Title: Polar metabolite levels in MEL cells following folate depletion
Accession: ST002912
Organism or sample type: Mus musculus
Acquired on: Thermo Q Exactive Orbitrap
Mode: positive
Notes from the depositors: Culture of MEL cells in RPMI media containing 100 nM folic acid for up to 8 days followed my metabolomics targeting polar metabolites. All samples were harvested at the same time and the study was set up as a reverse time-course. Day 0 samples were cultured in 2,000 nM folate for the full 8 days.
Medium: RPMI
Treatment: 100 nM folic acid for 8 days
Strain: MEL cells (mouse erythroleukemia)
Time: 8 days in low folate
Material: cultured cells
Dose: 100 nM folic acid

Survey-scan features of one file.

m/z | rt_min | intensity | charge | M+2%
324.217 | 9.19 | 6.2e4 | - | -
465.607 | 9.19 | 6.1e4 | - | -
358.200 | 9.19 | 6.1e4 | - | -
360.977 | 9.19 | 6.0e4 | - | -
235.634 | 9.23 | 6.0e5 | - | -
136.062 | 9.23 | 5.6e5 | - | -
209.077 | 9.23 | 4.7e5 | - | -
119.089 | 9.23 | 2.7e5 | - | -
72.081 | 9.23 | 2.5e5 | - | -
189.123 | 9.23 | 2.5e5 | - | -
210.196 | 9.23 | 2.1e5 | - | -
467.055 | 9.23 | 1.9e5 | - | -
420.331 | 9.23 | 1.1e5 | - | -
256.175 | 9.23 | 8.8e4 | - | -
409.182 | 9.23 | 8.3e4 | - | -
284.079 | 9.23 | 7.4e4 | - | -
331.030 | 9.23 | 7.1e4 | - | -
399.347 | 9.23 | 6.8e4 | - | -
290.268 | 9.23 | 5.9e4 | - | -
279.094 | 9.23 | 5.6e4 | - | -
428.036 | 9.25 | 1.5e5 | - | -
105.110 | 9.27 | 6.4e5 | - | -
442.127 | 9.27 | 5.4e5 | 1 | -
542.068 | 9.27 | 5.3e5 | 1 | -
338.341 | 9.27 | 5.3e5 | - | -
309.048 | 9.27 | 5.3e5 | 1 | -
278.032 | 9.27 | 3.1e5 | 1 | -
73.901 | 9.27 | 2.8e5 | - | -
358.163 | 9.27 | 2.7e5 | - | -
191.040 | 9.27 | 2.6e5 | - | -
191.066 | 9.27 | 2.3e5 | - | -
253.103 | 9.27 | 2.1e5 | - | -
266.123 | 9.27 | 2.1e5 | - | -
367.149 | 9.27 | 1.7e5 | - | -
382.114 | 9.27 | 1.6e5 | - | -
374.130 | 9.27 | 1.6e5 | - | -
385.171 | 9.27 | 1.5e5 | - | -
296.043 | 9.27 | 1.3e5 | - | -
282.221 | 9.27 | 1.3e5 | - | -
465.105 | 9.27 | 1.2e5 | - | -
415.042 | 9.27 | 1.2e5 | - | -
460.269 | 9.27 | 1.2e5 | - | -
329.145 | 9.27 | 1.2e5 | - | -
524.057 | 9.27 | 1.2e5 | - | -
482.405 | 9.27 | 1.1e5 | - | -
491.684 | 9.27 | 1.1e5 | - | -
349.143 | 9.27 | 1.1e5 | - | -
297.084 | 9.27 | 1.0e5 | - | -
330.263 | 9.27 | 1.0e5 | - | -
456.166 | 9.27 | 9.7e4 | - | -
292.142 | 9.27 | 9.3e4 | - | -
428.275 | 9.27 | 9.1e4 | - | -
277.102 | 9.27 | 8.8e4 | - | -
417.041 | 9.27 | 8.6e4 | - | -
477.098 | 9.27 | 7.6e4 | - | -
384.548 | 9.27 | 7.4e4 | - | -
210.061 | 9.31 | 5.6e5 | - | -
298.039 | 9.31 | 5.1e5 | - | -
147.094 | 9.31 | 3.6e5 | - | -
281.061 | 9.31 | 2.9e5 | 1 | -
152.032 | 9.31 | 2.9e5 | - | -
560.078 | 9.31 | 2.5e5 | - | -
256.013 | 9.31 | 2.0e5 | - | -
329.005 | 9.31 | 1.9e5 | - | -
73.900 | 9.31 | 1.7e5 | - | -
455.117 | 9.31 | 1.5e5 | - | -
345.078 | 9.31 | 1.5e5 | 1 | -
298.096 | 9.31 | 1.5e5 | - | -
429.136 | 9.31 | 1.2e5 | - | -
394.352 | 9.31 | 1.1e5 | - | -
331.092 | 9.31 | 1.1e5 | - | -
358.980 | 9.31 | 1.0e5 | - | -
272.052 | 9.31 | 9.2e4 | - | -
340.259 | 9.31 | 8.9e4 | - | -
300.201 | 9.31 | 8.9e4 | - | -
537.087 | 9.33 | 7.8e4 | 1 | -
130.057 | 9.35 | 7.3e5 | - | -
171.076 | 9.35 | 7.0e5 | - | -
85.028 | 9.35 | 5.7e5 | - | -
130.010 | 9.35 | 4.4e5 | - | -
110.027 | 9.35 | 4.3e5 | - | -
151.048 | 9.35 | 4.1e5 | - | -
185.032 | 9.35 | 4.0e5 | - | -
130.000 | 9.35 | 3.4e5 | - | -
315.127 | 9.35 | 3.4e5 | - | -
283.067 | 9.35 | 3.2e5 | 1 | -
393.290 | 9.35 | 2.3e5 | - | -
702.070 | 9.35 | 2.0e5 | - | -
508.130 | 9.35 | 1.7e5 | - | -
477.163 | 9.35 | 1.3e5 | 1 | -
416.067 | 9.35 | 1.3e5 | - | -
272.171 | 9.35 | 1.2e5 | - | -
260.076 | 9.35 | 1.0e5 | - | -
315.114 | 9.35 | 9.9e4 | - | -
420.318 | 9.36 | 2.2e5 | - | -
281.134 | 9.36 | 1.6e5 | - | -
149.083 | 9.38 | 6.3e5 | - | -
293.145 | 9.38 | 4.7e5 | - | -
112.039 | 9.38 | 3.4e5 | - | -
697.144 | 9.38 | 2.4e5 | - | -
366.064 | 9.38 | 1.7e5 | - | -
506.131 | 9.38 | 1.6e5 | - | -
390.096 | 9.38 | 1.5e5 | 1 | -
439.551 | 9.38 | 1.5e5 | - | -
252.144 | 9.38 | 1.4e5 | - | -
350.120 | 9.38 | 1.2e5 | - | -
295.114 | 9.38 | 1.1e5 | - | -
279.094 | 9.38 | 1.1e5 | - | -
344.065 | 9.38 | 1.1e5 | - | -
532.384 | 9.38 | 1.1e5 | - | -
529.108 | 9.38 | 1.0e5 | - | -
507.126 | 9.40 | 5.4e5 | - | -
351.055 | 9.40 | 2.9e5 | - | -
330.996 | 9.40 | 1.1e5 | - | -
474.123 | 9.42 | 6.7e5 | - | -
348.140 | 9.42 | 4.4e5 | 1 | -
191.066 | 9.42 | 2.5e5 | - | -
553.061 | 9.42 | 2.2e5 | - | -
75.031 | 9.42 | 2.1e5 | - | -
404.112 | 9.42 | 1.7e5 | - | -
389.178 | 9.42 | 1.6e5 | - | -
277.103 | 9.42 | 1.5e5 | - | -
258.072 | 9.42 | 1.3e5 | - | -
347.038 | 9.42 | 1.3e5 | - | -
422.102 | 9.42 | 1.2e5 | - | -
333.086 | 9.42 | 1.2e5 | - | -
379.087 | 9.46 | 4.0e5 | - | -
149.077 | 9.46 | 2.4e5 | - | -
760.583 | 9.46 | 2.4e5 | - | -
442.089 | 9.46 | 1.6e5 | 1 | -
300.645 | 9.46 | 1.3e5 | - | -
318.025 | 9.46 | 1.3e5 | - | -
285.031 | 9.46 | 7.6e4 | - | -
509.082 | 9.48 | 1.6e5 | - | -
360.060 | 9.50 | 7.6e5 | - | -
361.183 | 9.50 | 4.7e5 | 1 | -
207.061 | 9.50 | 4.5e5 | - | -
323.145 | 9.50 | 4.5e5 | - | -
377.029 | 9.50 | 3.4e5 | - | -
360.150 | 9.50 | 2.2e5 | 1 | -
364.556 | 9.50 | 1.9e5 | - | -
114.091 | 9.50 | 1.6e5 | - | -
405.143 | 9.50 | 1.5e5 | - | -
495.101 | 9.50 | 1.5e5 | - | -
545.091 | 9.50 | 1.4e5 | - | -
423.110 | 9.50 | 1.4e5 | - | -
279.686 | 9.50 | 1.4e5 | - | -
523.072 | 9.50 | 1.3e5 | - | -
365.105 | 9.50 | 1.2e5 | - | -
313.012 | 9.50 | 1.2e5 | - | -
255.058 | 9.50 | 1.1e5 | - | -
287.096 | 9.50 | 1.1e5 | - | -
268.103 | 9.50 | 1.0e5 | - | -
396.027 | 9.50 | 1.0e5 | - | -
352.059 | 9.50 | 9.7e4 | - | -
475.125 | 9.50 | 9.6e4 | - | -
303.061 | 9.50 | 9.6e4 | - | -
276.155 | 9.50 | 8.0e4 | - | -
352.048 | 9.50 | 6.7e4 | - | -
394.078 | 9.52 | 5.0e5 | - | -
483.109 | 9.52 | 3.9e5 | 1 | -
365.129 | 9.52 | 7.5e4 | - | -
492.112 | 9.53 | 7.2e5 | - | -
222.097 | 9.53 | 5.8e5 | - | -
233.077 | 9.53 | 2.9e5 | - | -
317.078 | 9.53 | 1.8e5 | - | -
393.081 | 9.53 | 1.8e5 | - | -
416.067 | 9.53 | 1.6e5 | - | -
281.061 | 9.53 | 1.5e5 | - | -
387.070 | 9.53 | 1.3e5 | - | -
450.105 | 9.53 | 1.1e5 | - | -
350.120 | 9.53 | 1.1e5 | - | -
339.344 | 9.53 | 9.1e4 | - | -
333.051 | 9.53 | 6.8e4 | - | -
256.012 | 9.55 | 1.0e5 | - | -
255.016 | 9.57 | 7.3e5 | - | -
276.998 | 9.57 | 5.1e5 | - | -
133.102 | 9.57 | 3.9e5 | - | -
190.071 | 9.57 | 3.7e5 | - | -
399.013 | 9.57 | 3.1e5 | - | -
237.006 | 9.57 | 3.0e5 | - | -
373.037 | 9.57 | 2.9e5 | - | -
115.039 | 9.57 | 2.7e5 | - | -
364.056 | 9.57 | 2.7e5 | - | -
266.087 | 9.57 | 2.6e5 | - | -
130.159 | 9.57 | 2.2e5 | - | -
272.043 | 9.57 | 2.1e5 | - | -
263.087 | 9.57 | 1.9e5 | - | -
412.138 | 9.57 | 1.5e5 | - | -
380.088 | 9.57 | 1.5e5 | - | -
253.065 | 9.57 | 1.5e5 | - | -
369.085 | 9.57 | 1.3e5 | - | -
422.112 | 9.57 | 1.1e5 | - | -
456.208 | 9.57 | 8.9e4 | - | -
290.123 | 9.57 | 8.9e4 | - | -
292.972 | 9.57 | 7.9e4 | - | -
113.023 | 9.61 | 6.4e5 | - | -
551.073 | 9.61 | 5.7e5 | - | -
382.042 | 9.61 | 4.6e5 | - | -
568.053 | 9.61 | 4.3e5 | - | -
